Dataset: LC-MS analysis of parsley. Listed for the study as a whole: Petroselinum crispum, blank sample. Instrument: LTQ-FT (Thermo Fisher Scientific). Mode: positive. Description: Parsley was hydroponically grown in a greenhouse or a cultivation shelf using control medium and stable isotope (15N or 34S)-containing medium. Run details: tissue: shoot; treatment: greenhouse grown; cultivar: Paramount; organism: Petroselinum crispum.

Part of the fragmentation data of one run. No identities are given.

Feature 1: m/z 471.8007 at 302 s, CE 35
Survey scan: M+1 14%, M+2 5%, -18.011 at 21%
{"data": [[176.886, 220], [217.924, 584], [219.014, 63], [219.889, 116], [271.142, 106], [298.082, 99], [339.269, 79], [340.866, 71], [365.016, 106], [383.454, 69], [384.226, 92], [385.026, 75], [407.162, 236], [409.217, 67], [413.198, 110], [423.057, 63], [425.127, 136], [425.930, 126], [427.495, 108], [428.761, 110], [430.220, 1000], [434.833, 136], [435.470, 85], [441.896, 94], [442.872, 122], [447.346, 332], [448.032, 96], [448.914, 67], [449.756, 117], [450.788, 218], [453.433, 261], [454.065, 234], [454.799, 182], [456.509, 209], [459.966, 83], [462.236, 308]]}

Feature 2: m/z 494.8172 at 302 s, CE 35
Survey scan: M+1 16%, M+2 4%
{"data": [[453.870, 1000], [470.483, 23], [471.420, 90]]}

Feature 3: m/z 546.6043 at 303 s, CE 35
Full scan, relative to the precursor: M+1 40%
{"data": [[176.833, 193], [203.952, 314], [220.106, 365], [255.872, 1000], [279.071, 254], [307.930, 571], [345.221, 148], [349.885, 953], [372.175, 363], [380.922, 169], [388.313, 680], [396.857, 242], [407.425, 121], [410.853, 460], [435.861, 410], [442.983, 270], [451.161, 230], [460.310, 664], [461.122, 181], [475.098, 97], [504.816, 76], [518.943, 305], [521.603, 145], [523.241, 735], [524.022, 459], [526.333, 525], [528.531, 204], [529.633, 205], [532.084, 603], [534.139, 375], [537.125, 204], [541.658, 314]]}

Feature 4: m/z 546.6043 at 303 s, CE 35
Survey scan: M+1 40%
{"data": [[155.163, 304], [169.003, 116], [187.804, 58], [188.950, 152], [243.090, 152], [262.939, 73], [264.860, 94], [266.054, 73], [294.208, 130], [312.135, 361], [317.850, 348], [344.210, 189], [350.314, 97], [351.364, 58], [371.115, 426], [372.290, 79], [399.196, 224], [418.899, 169], [421.482, 73], [459.498, 253], [466.861, 101], [486.542, 130], [502.762, 72], [511.274, 275], [516.669, 279], [518.381, 296], [521.379, 253], [522.275, 195], [524.967, 1000], [526.241, 816], [527.017, 284], [528.991, 815], [530.008, 116], [530.864, 390], [532.354, 283], [534.589, 453]]}

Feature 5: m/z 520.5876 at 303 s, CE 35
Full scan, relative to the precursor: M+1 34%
{"data": [[211.990, 129], [231.973, 50], [251.236, 229], [262.947, 50], [281.146, 234], [284.265, 159], [296.352, 55], [307.242, 50], [312.924, 41], [331.043, 85], [354.384, 194], [387.869, 40], [419.807, 228], [441.345, 60], [460.851, 70], [473.793, 208], [476.179, 70], [479.752, 366], [483.291, 204], [490.711, 228], [496.285, 45], [499.352, 144], [500.715, 45], [502.461, 154], [503.389, 1000], [506.223, 229], [517.956, 283]]}

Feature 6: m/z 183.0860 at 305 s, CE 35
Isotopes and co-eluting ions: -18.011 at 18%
{"data": [[128.989, 44], [141.845, 1000], [147.055, 251], [164.966, 451]]}

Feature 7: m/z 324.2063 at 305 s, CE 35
{"data": [[212.160, 29], [268.170, 1000]]}

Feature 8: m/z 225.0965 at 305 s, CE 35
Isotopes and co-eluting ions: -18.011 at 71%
{"data": [[105.099, 70], [123.099, 29], [126.924, 28], [147.050, 69], [151.017, 75], [153.125, 23], [163.096, 25], [165.174, 65], [167.175, 37], [179.003, 179], [181.102, 38], [182.821, 147], [183.903, 789], [189.112, 234], [197.025, 184], [204.147, 49], [206.944, 1000], [208.109, 173], [209.007, 43]]}

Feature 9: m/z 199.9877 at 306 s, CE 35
{"data": [[158.888, 1000], [182.103, 28]]}

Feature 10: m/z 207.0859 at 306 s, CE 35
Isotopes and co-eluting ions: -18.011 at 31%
{"data": [[68.972, 64], [83.008, 22], [88.882, 207], [98.949, 25], [101.073, 23], [111.100, 81], [128.994, 306], [132.986, 523], [145.051, 324], [146.855, 250], [151.045, 1000], [160.974, 49], [165.075, 53], [165.980, 20], [171.137, 28], [176.228, 33], [179.066, 57], [189.005, 974]]}

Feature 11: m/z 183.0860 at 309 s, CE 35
{"data": [[123.058, 25], [128.979, 46], [141.857, 1000], [146.952, 239], [165.013, 421]]}

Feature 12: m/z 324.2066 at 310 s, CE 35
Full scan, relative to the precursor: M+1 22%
{"data": [[212.076, 31], [268.171, 1000]]}

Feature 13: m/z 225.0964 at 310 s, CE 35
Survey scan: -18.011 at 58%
{"data": [[99.948, 28], [104.981, 50], [108.977, 35], [123.090, 21], [137.129, 31], [147.035, 48], [157.127, 23], [163.040, 28], [164.996, 72], [166.979, 22], [167.866, 20], [179.050, 140], [183.116, 239], [183.922, 516], [189.074, 114], [197.040, 92], [201.864, 27], [204.246, 28], [206.927, 1000], [208.211, 111], [208.886, 142], [210.230, 21]]}

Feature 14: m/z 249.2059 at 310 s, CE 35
{"data": [[100.878, 63], [114.897, 300], [117.001, 133], [172.968, 1000], [174.946, 57], [189.106, 46], [191.077, 29], [193.142, 48], [203.061, 155], [205.111, 34], [207.055, 26], [207.968, 24], [221.027, 54], [231.046, 355]]}

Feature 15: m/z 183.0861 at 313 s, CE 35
{"data": [[123.041, 30], [129.069, 41], [141.856, 1000], [146.967, 206], [164.942, 367]]}

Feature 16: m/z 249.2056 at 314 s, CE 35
{"data": [[114.882, 341], [116.967, 155], [173.005, 1000], [175.070, 84], [188.945, 55], [191.081, 24], [193.075, 35], [203.008, 122], [205.200, 21], [221.026, 56], [231.035, 297]]}

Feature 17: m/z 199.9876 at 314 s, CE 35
{"data": [[158.920, 1000], [182.022, 29]]}

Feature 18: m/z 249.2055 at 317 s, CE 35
{"data": [[100.864, 69], [114.909, 364], [116.996, 133], [158.891, 21], [173.109, 1000], [174.990, 74], [189.181, 36], [193.012, 68], [203.098, 137], [207.016, 26], [220.932, 42], [231.012, 263]]}

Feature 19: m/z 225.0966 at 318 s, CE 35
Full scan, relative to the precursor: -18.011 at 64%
{"data": [[94.867, 38], [100.115, 40], [104.860, 76], [108.938, 37], [136.990, 22], [145.007, 29], [147.086, 102], [151.156, 36], [165.004, 108], [167.052, 60], [179.082, 133], [180.956, 41], [182.897, 149], [183.941, 750], [189.080, 165], [197.110, 54], [204.165, 23], [205.246, 21], [207.048, 1000], [207.984, 118], [209.064, 73]]}

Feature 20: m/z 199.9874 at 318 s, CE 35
{"data": [[158.845, 1000], [181.982, 49]]}

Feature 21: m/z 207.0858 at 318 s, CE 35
{"data": [[68.968, 52], [73.089, 25], [88.956, 209], [100.987, 21], [110.949, 68], [118.925, 20], [129.033, 216], [133.022, 442], [136.935, 30], [144.970, 292], [147.013, 233], [148.875, 37], [151.047, 972], [160.934, 83], [163.087, 33], [164.929, 45], [165.930, 37], [171.013, 25], [176.062, 45], [177.102, 58], [179.086, 64], [186.075, 35], [189.000, 1000]]}

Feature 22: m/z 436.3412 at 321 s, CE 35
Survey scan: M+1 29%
{"data": [[149.063, 34], [260.106, 20], [390.345, 90], [391.078, 1000], [394.204, 22], [418.844, 47]]}

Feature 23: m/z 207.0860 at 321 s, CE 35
{"data": [[68.970, 52], [89.003, 238], [100.908, 45], [111.070, 48], [122.990, 25], [128.977, 206], [133.016, 489], [145.068, 311], [146.916, 197], [149.103, 22], [150.969, 1000], [161.033, 69], [163.002, 24], [165.062, 42], [165.886, 27], [176.079, 51], [179.062, 45], [186.232, 24], [189.035, 780]]}

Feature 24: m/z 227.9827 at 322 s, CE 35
{"data": [[186.837, 1000], [209.060, 21], [210.115, 35]]}

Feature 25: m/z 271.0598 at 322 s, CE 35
{"data": [[108.855, 30], [119.047, 70], [120.986, 47], [135.107, 20], [144.940, 67], [147.178, 63], [153.015, 622], [163.046, 29], [172.130, 28], [185.110, 50], [186.127, 28], [199.970, 22], [200.968, 38], [203.085, 1000], [209.071, 24], [211.158, 119], [212.056, 144], [213.093, 60], [215.130, 65], [222.075, 33], [224.857, 389], [226.118, 69], [227.127, 42], [229.043, 287], [230.036, 234], [235.173, 50], [240.281, 38], [242.995, 210], [251.008, 48], [252.035, 103], [253.060, 600], [255.074, 50]]}

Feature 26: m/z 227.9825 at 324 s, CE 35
{"data": [[186.938, 1000], [200.168, 20], [209.053, 35], [209.960, 48]]}

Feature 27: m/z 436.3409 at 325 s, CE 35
{"data": [[148.953, 31], [390.963, 1000], [394.737, 42], [418.857, 25]]}

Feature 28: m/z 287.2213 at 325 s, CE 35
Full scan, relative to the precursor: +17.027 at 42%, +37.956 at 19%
{"data": [[85.110, 25], [110.948, 58], [124.994, 166], [133.089, 66], [136.824, 62], [144.048, 38], [145.005, 178], [146.962, 40], [161.096, 56], [174.959, 620], [177.094, 56], [186.974, 236], [188.969, 27], [196.799, 33], [200.983, 220], [202.989, 783], [206.885, 79], [212.910, 136], [223.207, 35], [224.928, 764], [227.216, 27], [228.187, 46], [229.243, 89], [231.153, 129], [237.081, 102], [240.993, 374], [242.073, 58], [243.169, 251], [245.780, 457], [250.875, 139], [257.122, 42], [259.107, 175], [269.259, 1000], [270.237, 120], [271.915, 122], [278.288, 135]]}

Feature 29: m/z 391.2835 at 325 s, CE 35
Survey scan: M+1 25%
{"data": [[133.857, 26], [148.898, 1000], [149.958, 596], [166.930, 230], [167.963, 86], [279.081, 273], [280.008, 278], [294.151, 31], [301.865, 28], [302.842, 23], [346.011, 46], [351.049, 33], [374.064, 28], [374.792, 39]]}

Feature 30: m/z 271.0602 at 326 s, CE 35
{"data": [[109.135, 52], [118.948, 67], [145.033, 47], [153.056, 550], [153.967, 38], [163.037, 37], [165.033, 21], [174.964, 50], [186.979, 25], [196.983, 26], [201.054, 32], [203.064, 1000], [207.254, 27], [213.111, 24], [215.124, 54], [224.993, 304], [226.054, 25], [229.050, 195], [229.952, 222], [239.111, 21], [241.051, 21], [243.173, 146], [249.863, 26], [252.248, 179], [253.098, 553], [256.044, 26]]}

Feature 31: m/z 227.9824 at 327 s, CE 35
{"data": [[186.842, 1000], [209.086, 28], [210.092, 62]]}

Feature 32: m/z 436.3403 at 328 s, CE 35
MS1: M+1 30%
{"data": [[148.872, 42], [391.026, 1000], [394.953, 24], [419.314, 21]]}

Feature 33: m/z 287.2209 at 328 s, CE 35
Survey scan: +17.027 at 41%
{"data": [[110.969, 116], [125.044, 47], [133.147, 54], [135.999, 108], [142.870, 124], [152.891, 47], [161.000, 65], [162.976, 69], [170.827, 144], [174.889, 80], [181.104, 82], [187.187, 125], [188.954, 65], [199.031, 256], [200.935, 253], [203.092, 1000], [206.994, 157], [215.097, 107], [217.054, 254], [222.954, 134], [224.943, 394], [226.929, 200], [229.151, 78], [239.072, 52], [240.946, 739], [241.864, 309], [245.289, 264], [246.095, 538], [250.930, 245], [255.128, 132], [257.237, 230], [259.191, 465], [263.862, 50], [269.230, 810], [270.179, 111], [281.097, 55]]}

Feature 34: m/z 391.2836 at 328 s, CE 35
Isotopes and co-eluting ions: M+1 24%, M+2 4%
{"data": [[148.945, 1000], [150.091, 281], [166.945, 108], [167.884, 127], [261.160, 53], [261.822, 34], [278.913, 133], [279.971, 246], [350.237, 39], [356.440, 33], [375.145, 25]]}

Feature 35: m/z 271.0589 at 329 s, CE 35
{"data": [[118.993, 38], [120.011, 32], [121.054, 39], [122.975, 22], [124.015, 26], [145.025, 59], [146.842, 57], [153.013, 424], [153.931, 23], [185.171, 30], [187.184, 25], [189.033, 28], [197.099, 28], [203.064, 1000], [210.848, 71], [211.873, 68], [215.132, 45], [219.025, 22], [223.960, 21], [225.067, 201], [226.052, 37], [227.195, 55], [229.116, 249], [230.018, 204], [235.145, 32], [242.153, 39], [243.073, 132], [252.875, 572], [254.014, 38], [255.259, 23]]}

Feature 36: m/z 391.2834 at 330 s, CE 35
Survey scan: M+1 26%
{"data": [[148.979, 1000], [150.022, 375], [166.977, 199], [168.036, 61], [279.134, 164], [280.101, 234], [318.913, 30], [335.240, 20], [346.115, 29], [347.165, 41], [350.874, 67], [374.153, 64]]}

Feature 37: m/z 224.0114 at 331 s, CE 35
{"data": [[178.041, 44], [182.807, 1000], [200.847, 66], [206.154, 92], [207.077, 319], [208.113, 55]]}

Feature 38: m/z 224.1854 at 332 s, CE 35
{"data": [[177.926, 67], [182.909, 1000], [200.761, 54], [205.989, 81], [207.151, 627], [208.042, 37]]}

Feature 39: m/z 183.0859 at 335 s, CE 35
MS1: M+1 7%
{"data": [[122.989, 32], [129.048, 20], [141.969, 1000], [147.003, 129], [164.912, 229]]}

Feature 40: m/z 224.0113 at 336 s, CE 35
{"data": [[153.126, 26], [178.162, 24], [180.034, 21], [182.853, 1000], [196.217, 31], [200.835, 82], [206.094, 60], [207.148, 295], [208.090, 73]]}
